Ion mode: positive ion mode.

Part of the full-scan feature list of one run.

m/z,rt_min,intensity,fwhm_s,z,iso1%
101.974,15.47,9.7e0,6,-,-
124.969,15.47,8.1e0,4,-,-
604.603,15.48,2.9e1,5,-,-
524.532,15.48,2.6e1,5,-,-
715.205,15.48,1.5e1,3,-,-
702.682,15.49,1.3e1,4,-,-
624.645,15.50,3.0e1,12,-,-
582.609,15.50,2.6e1,5,-,-
607.608,15.50,2.0e1,5,-,-
102.509,15.50,1.0e1,15,-,-
443.336,15.51,1.4e1,3,-,-
525.531,15.51,1.2e1,4,-,-
156.991,15.51,1.2e1,5,-,-
105.957,15.51,1.2e1,5,-,-
634.622,15.52,2.9e1,3,-,-
574.536,15.52,2.2e1,6,-,-
650.679,15.52,1.9e1,4,-,-
103.960,15.52,1.9e1,16,-,-
532.483,15.52,1.4e1,4,-,-
716.715,15.52,9.1e0,3,-,-
550.542,15.53,3.6e1,5,-,-
536.533,15.53,3.1e1,4,-,-
138.982,15.53,2.6e1,5,-,-
302.910,15.53,1.3e1,5,-,-
583.611,15.53,1.3e1,6,-,-
182.196,15.53,1.0e1,6,-,-
526.547,15.54,2.7e1,4,-,-
638.657,15.54,2.3e1,5,-,-
256.916,15.54,1.7e1,5,-,-
631.616,15.54,1.4e1,3,-,-
573.506,15.54,9.1e0,4,-,-
458.488,15.54,6.8e0,4,-,-
124.088,15.54,6.1e0,4,-,-
618.608,15.55,2.9e1,3,-,-
548.522,15.55,2.9e1,4,-,-
554.575,15.55,2.8e1,6,-,-
588.560,15.55,2.2e1,5,-,-
496.491,15.55,2.0e1,5,-,-
591.583,15.56,1.9e1,3,-,-
556.602,15.56,8.1e0,6,-,-
110.020,15.57,1.7e1,13,-,-
524.523,15.58,3.1e1,5,-,-
562.558,15.58,2.5e1,5,-,-
648.655,15.58,2.3e1,4,-,-
537.523,15.58,1.8e1,8,-,-
523.511,15.58,1.7e1,4,-,-
385.362,15.58,1.5e1,4,-,-
613.548,15.58,8.3e0,12,-,-
622.636,15.58,2.5e1,7,-,-
579.586,15.59,2.9e1,9,-,-
614.579,15.59,2.4e1,2,-,-
138.978,15.59,2.0e1,5,-,-
633.624,15.59,2.0e1,4,-,-
286.911,15.59,1.5e1,5,-,-
557.590,15.59,5.2e0,3,-,-
562.546,15.60,3.4e1,7,-,-
508.500,15.60,2.6e1,8,-,-
616.575,15.60,2.4e1,6,-,-
632.625,15.61,2.8e1,4,-,-
145.959,15.61,2.8e1,5,-,-
565.553,15.61,2.0e1,7,-,-
244.896,15.61,1.4e1,5,-,-
170.101,15.61,1.0e1,3,-,-
588.547,15.62,2.8e1,6,-,-
636.647,15.62,2.5e1,5,-,-
560.524,15.62,2.0e1,5,-,-
600.548,15.62,1.6e1,7,-,-
313.911,15.62,1.5e1,7,-,-
102.132,15.62,1.4e1,6,-,-
117.968,15.62,1.2e1,3,-,-
604.595,15.63,3.4e1,4,-,-
284.917,15.63,3.1e1,5,-,-
621.618,15.63,2.0e1,4,-,-
101.967,15.63,1.1e1,6,-,-
619.613,15.64,2.6e1,3,-,-
589.552,15.64,1.9e1,5,-,-
696.705,15.64,1.6e1,4,-,-
598.615,15.64,1.4e1,4,-,-
494.473,15.64,1.2e1,5,-,-
707.507,15.64,1.0e1,6,-,-
157.084,15.64,9.1e0,4,-,-
524.529,15.64,3.1e1,7,-,-
608.629,15.64,2.9e1,4,-,-
637.305,15.64,7.1e0,7,-,-
580.585,15.65,3.3e1,4,-,-
651.665,15.65,1.8e1,4,-,-
625.678,15.65,1.2e1,3,-,-
738.754,15.65,7.1e0,5,-,-
620.621,15.66,3.5e1,8,-,-
510.507,15.66,3.0e1,6,-,-
581.590,15.66,2.4e1,6,-,-
558.523,15.66,1.7e1,4,-,-
507.286,15.66,1.5e1,4,-,-
714.682,15.66,1.2e1,5,-,-
185.992,15.66,9.1e0,6,-,-
149.936,15.66,6.1e0,3,-,-
540.560,15.67,2.9e1,6,-,-
560.518,15.67,2.5e1,4,-,-
512.524,15.67,2.2e1,6,-,-
635.635,15.67,1.9e1,3,-,-
623.641,15.67,1.6e1,5,-,-
125.968,15.67,5.1e0,6,-,-
582.607,15.68,2.6e1,2,-,-
103.961,15.68,2.1e1,3,-,-
145.956,15.68,2.1e1,5,-,-
563.545,15.68,2.0e1,8,-,-
715.197,15.68,2.0e1,5,-,-
569.594,15.68,1.9e1,4,-,-
656.617,15.68,1.7e1,4,-,-
224.993,15.68,7.0e0,3,-,-
526.538,15.69,2.8e1,8,-,-
609.618,15.69,2.0e1,5,-,-
273.172,15.69,1.4e1,4,-,-
693.715,15.69,1.3e1,5,-,-
186.985,15.69,2.9e1,3,-,-
602.573,15.69,2.8e1,19,-,-
110.017,15.69,1.2e1,4,-,-
136.028,15.69,1.1e1,8,-,-
636.640,15.70,3.5e1,3,-,-
660.659,15.70,2.9e1,5,-,-
541.566,15.70,1.7e1,4,-,-
140.965,15.70,9.4e0,5,-,-
245.889,15.71,2.9e1,10,-,-
508.498,15.71,2.4e1,4,-,-
786.522,15.71,2.1e1,4,-,-
157.089,15.71,1.1e1,3,-,-
726.678,15.71,1.1e1,5,-,-
100.963,15.71,9.9e0,6,-,-
112.086,15.71,8.1e0,6,-,-
109.520,15.71,5.1e0,3,-,-
534.515,15.72,2.3e1,5,-,-
102.134,15.72,2.3e1,4,-,-
633.620,15.72,2.1e1,6,-,-
149.027,15.72,1.4e1,7,-,-
698.664,15.72,1.4e1,4,-,-
102.089,15.72,1.2e1,5,-,-
215.127,15.72,1.2e1,4,-,-
568.581,15.73,3.2e1,4,-,-
651.655,15.73,1.8e1,3,-,-
525.524,15.73,1.8e1,4,-,-
692.705,15.74,1.6e1,4,-,-
626.563,15.74,1.4e1,3,-,-
514.538,15.74,1.0e1,5,-,-
117.966,15.74,8.1e0,6,-,-
607.609,15.75,2.8e1,4,-,-
520.502,15.75,2.3e1,4,-,-
638.676,15.75,2.1e1,6,2,54
670.638,15.75,1.8e1,7,-,-
137.965,15.75,1.0e1,4,-,-
102.507,15.75,6.1e0,3,-,-
594.607,15.75,3.5e1,9,-,-
526.548,15.75,3.1e1,5,-,-
540.552,15.75,3.0e1,4,-,-
574.540,15.75,2.7e1,7,-,-
619.595,15.75,2.7e1,5,-,-
579.585,15.75,2.6e1,5,-,-
508.491,15.75,1.9e1,4,-,-
570.611,15.75,1.3e1,2,-,-
286.915,15.75,1.1e1,3,-,-
223.998,15.76,3.3e1,5,-,-
575.534,15.76,1.5e1,2,-,-
536.529,15.77,3.3e1,10,-,-
624.643,15.77,3.0e1,6,-,-
658.622,15.77,3.0e1,4,-,-
550.534,15.78,3.8e1,9,-,-
146.985,15.78,2.6e1,14,-,-
621.625,15.78,2.4e1,5,-,-
607.596,15.78,2.2e1,2,-,-
649.662,15.78,1.9e1,10,-,-
927.282,15.78,1.8e1,3,-,-
546.518,15.78,1.6e1,5,-,-
354.195,15.78,1.2e1,4,-,-
671.648,15.78,9.1e0,4,-,-
594.595,15.79,3.3e1,4,-,-
662.670,15.79,3.2e1,10,-,-
186.984,15.79,2.7e1,8,-,-
101.012,15.79,2.0e1,16,-,-
285.922,15.79,7.1e0,4,-,-
592.577,15.80,3.7e1,4,-,-
630.592,15.80,3.0e1,4,-,-
568.592,15.80,2.7e1,5,-,-
513.539,15.80,1.1e1,7,-,-
636.648,15.80,3.0e1,3,-,-
657.620,15.80,1.5e1,8,-,-
642.600,15.80,1.3e1,6,-,-
493.474,15.80,7.1e0,6,-,-
660.654,15.81,3.1e1,4,-,-
284.917,15.81,2.5e1,6,-,-
537.520,15.81,2.1e1,4,-,-
551.550,15.81,2.0e1,5,-,-
584.607,15.81,1.5e1,4,-,-
677.689,15.81,1.1e1,3,-,-
100.071,15.81,8.1e0,5,-,-
512.532,15.82,2.3e1,7,-,-
619.611,15.82,2.1e1,4,-,-
593.596,15.83,2.9e1,3,-,-
555.567,15.83,2.5e1,11,-,-
633.638,15.83,1.9e1,5,-,-
575.427,15.83,1.2e1,3,-,-
102.092,15.83,1.0e1,4,-,-
571.493,15.83,8.1e0,8,-,-
109.521,15.83,5.1e0,4,-,-
646.633,15.84,3.6e1,4,-,-
142.994,15.84,1.9e1,3,-,-
101.970,15.84,8.1e0,4,-,-
620.621,15.85,3.6e1,10,-,-
522.514,15.85,3.4e1,19,-,-
673.639,15.85,1.3e1,8,-,-
928.279,15.85,1.3e1,4,-,-
522.503,15.86,2.9e1,5,-,-
535.492,15.86,1.3e1,3,-,-
648.646,15.86,3.3e1,15,-,-
644.625,15.86,2.4e1,11,-,-
640.564,15.86,9.1e0,4,-,-
110.021,15.86,9.1e0,6,-,-
652.675,15.87,2.8e1,7,-,-
602.571,15.87,2.7e1,6,-,-
526.542,15.87,2.4e1,7,-,-
478.452,15.87,1.0e1,4,-,-
102.508,15.87,8.1e0,7,-,-
604.582,15.88,3.7e1,3,-,-
565.565,15.88,2.7e1,8,-,-
534.500,15.88,2.3e1,5,-,-
508.485,15.88,2.0e1,3,-,-
182.195,15.88,1.9e1,4,-,-
663.655,15.88,1.8e1,4,-,-
115.970,15.88,1.6e1,4,-,-
636.640,15.89,3.6e1,3,-,-
540.552,15.89,3.6e1,7,-,-
646.623,15.89,2.5e1,3,-,-
563.539,15.89,2.0e1,6,-,-
656.615,15.89,2.0e1,6,1,51
658.636,15.89,1.9e1,4,-,-
157.098,15.89,9.1e0,3,-,-
140.996,15.90,3.3e1,4,-,-
691.678,15.90,1.3e1,4,-,-
480.467,15.90,1.2e1,6,-,-
567.571,15.91,2.4e1,10,-,-
585.505,15.91,1.2e1,4,-,-
215.128,15.91,1.1e1,4,-,-
762.770,15.91,1.0e1,4,-,-
641.562,15.91,7.1e0,3,-,-
112.520,15.91,3.4e1,20,-,-
223.994,15.91,2.8e1,13,-,-
619.601,15.91,2.4e1,3,-,-
651.659,15.91,2.3e1,3,-,-
560.522,15.91,2.2e1,7,-,-
537.525,15.91,1.5e1,3,-,-
140.962,15.91,1.4e1,8,-,-
677.690,15.92,1.4e1,4,-,-
598.512,15.92,8.6e0,3,-,-
751.515,15.92,4.6e0,3,-,-
554.573,15.93,3.6e1,10,-,-
562.536,15.93,3.4e1,5,-,-
610.635,15.93,2.9e1,6,-,-
625.650,15.93,1.6e1,7,-,-
165.999,15.93,1.3e1,8,-,-
102.096,15.94,1.2e1,8,-,-
565.550,15.95,2.4e1,6,-,-
599.644,15.95,6.1e0,4,-,-
635.638,15.96,2.2e1,6,-,-
676.675,15.97,2.7e1,4,1,44
644.609,15.97,2.7e1,6,-,-
507.480,15.97,1.0e1,7,-,-
650.655,15.97,3.3e1,3,-,-
600.556,15.97,2.2e1,8,-,-
577.572,15.97,2.0e1,4,-,-
586.537,15.97,1.8e1,5,-,-
136.027,15.97,1.6e1,9,-,-
927.244,15.97,1.6e1,4,-,-
746.752,15.97,8.1e0,3,-,-
605.590,15.98,2.8e1,4,-,-
607.615,15.98,2.3e1,5,-,-
653.678,15.98,1.6e1,4,-,-
689.675,15.98,1.5e1,4,-,-
217.104,15.98,1.4e1,3,-,-
728.706,15.98,1.2e1,5,-,-
215.138,15.98,1.2e1,6,-,-
162.913,15.98,4.1e0,3,-,-
536.524,15.99,3.1e1,6,-,-
678.685,15.99,2.4e1,5,-,-
645.606,15.99,1.6e1,4,-,-
109.521,15.99,5.1e0,6,-,-
590.581,16.00,3.7e1,4,-,-
651.669,16.00,1.9e1,6,-,-
658.630,16.00,1.7e1,4,-,-
556.584,16.00,1.7e1,4,-,-
101.507,16.00,1.4e1,4,-,-
587.555,16.00,1.1e1,5,-,-
685.641,16.00,1.0e1,4,-,-
182.964,16.01,3.6e1,4,-,-
618.595,16.01,3.4e1,8,-,-
540.541,16.01,2.8e1,3,-,-
562.544,16.01,2.8e1,3,-,-
609.627,16.01,2.5e1,4,-,-
520.489,16.01,1.9e1,5,-,-
601.552,16.01,1.8e1,3,-,-
101.009,16.01,1.6e1,4,-,-
149.022,16.01,9.1e0,7,-,-
141.985,16.02,3.5e1,8,-,-
664.686,16.02,3.1e1,4,-,-
581.587,16.02,2.6e1,5,-,-
102.074,16.02,6.1e0,3,-,-
367.297,16.02,6.0e0,4,-,-
594.597,16.02,3.7e1,3,-,-
648.644,16.02,3.0e1,7,-,-
284.304,16.02,2.4e1,6,-,-
531.385,16.02,9.1e0,5,-,-
646.620,16.03,3.1e1,3,-,-
593.586,16.03,3.1e1,8,-,-
690.678,16.03,2.5e1,4,-,-
186.981,16.03,2.4e1,5,-,-
560.527,16.03,2.3e1,6,-,-
569.576,16.03,2.3e1,4,-,-
623.639,16.03,2.1e1,5,-,-
603.575,16.03,2.1e1,3,-,-
610.624,16.04,3.0e1,8,-,-
100.960,16.04,8.1e0,7,-,-
636.669,16.05,2.8e1,3,-,-
630.594,16.05,2.8e1,4,-,-
553.563,16.05,2.7e1,5,-,-
406.338,16.05,2.3e1,8,-,-
638.653,16.05,2.3e1,4,-,-
100.013,16.05,1.9e1,15,-,-
689.662,16.05,1.6e1,7,-,-
170.101,16.05,1.2e1,5,-,-
147.938,16.05,1.1e1,4,-,-
536.522,16.06,3.2e1,3,-,-
563.538,16.06,2.6e1,9,-,-
145.960,16.06,2.3e1,11,-,-
510.502,16.06,2.2e1,7,-,-
675.676,16.06,1.9e1,3,-,-
497.481,16.06,1.0e1,5,-,-
527.433,16.06,7.1e0,3,-,-
588.554,16.07,2.6e1,5,-,-
615.550,16.07,1.9e1,3,-,-
736.711,16.07,1.2e1,3,-,-
124.092,16.07,1.0e1,3,-,-
609.495,16.07,7.4e0,6,-,-
495.459,16.07,6.1e0,3,-,-
650.664,16.08,2.9e1,5,-,-
638.670,16.08,2.5e1,7,-,-
551.539,16.08,2.1e1,4,-,-
659.619,16.08,1.7e1,2,-,-
583.608,16.08,1.5e1,4,-,-
443.348,16.08,1.4e1,10,-,-
101.511,16.08,1.0e1,3,-,-
110.021,16.08,1.0e1,4,-,-
105.954,16.08,9.1e0,6,-,-
676.664,16.08,2.4e1,4,-,-
391.298,16.08,1.2e1,6,-,-
111.522,16.09,3.3e1,14,-,-
662.666,16.09,2.7e1,13,-,-
520.496,16.09,1.5e1,4,-,-
171.151,16.09,1.0e1,6,-,-
149.022,16.09,9.1e0,7,-,-
536.532,16.10,2.8e1,6,-,-
605.587,16.10,2.3e1,4,-,-
636.650,16.11,3.2e1,5,-,-
623.628,16.11,2.7e1,5,-,-
581.567,16.11,2.6e1,4,-,-
672.640,16.11,2.2e1,5,-,-
635.629,16.11,2.2e1,5,-,-
105.960,16.11,1.6e1,3,-,-
521.484,16.11,1.5e1,4,-,-
165.994,16.11,1.3e1,2,-,-
149.935,16.11,7.1e0,4,-,-
178.997,16.11,5.1e0,4,-,-
629.565,16.12,2.1e1,4,-,-
542.562,16.12,1.5e1,9,-,-
384.360,16.12,9.4e0,5,-,-
708.660,16.12,9.1e0,5,-,-
143.962,16.13,3.6e1,10,-,-
658.619,16.13,3.2e1,6,-,-
182.197,16.13,2.0e1,5,-,-
284.917,16.13,1.6e1,7,-,-
100.018,16.13,1.5e1,4,-,-
112.086,16.13,1.2e1,3,-,-
101.515,16.13,7.9e0,3,-,-
572.526,16.13,2.1e1,11,-,-
450.403,16.13,1.0e1,5,-,-
734.758,16.13,6.9e0,4,-,-
632.612,16.14,3.5e1,9,-,-
609.615,16.14,2.8e1,5,-,-
273.174,16.15,2.2e1,6,-,-
512.522,16.15,2.0e1,7,-,-
688.663,16.15,1.9e1,9,-,-
709.727,16.15,1.0e1,5,-,-
589.540,16.16,2.2e1,5,-,-
587.552,16.16,1.8e1,4,-,-
649.649,16.16,1.7e1,6,-,-
528.560,16.16,1.2e1,6,-,-
596.610,16.17,3.4e1,4,-,-
685.649,16.17,1.2e1,5,-,-
124.091,16.17,9.1e0,7,-,-
637.302,16.17,8.1e0,6,-,-
582.598,16.18,3.6e1,9,-,-
575.529,16.18,2.4e1,3,-,-
928.257,16.18,1.3e1,5,-,-
562.544,16.19,3.3e1,11,-,-
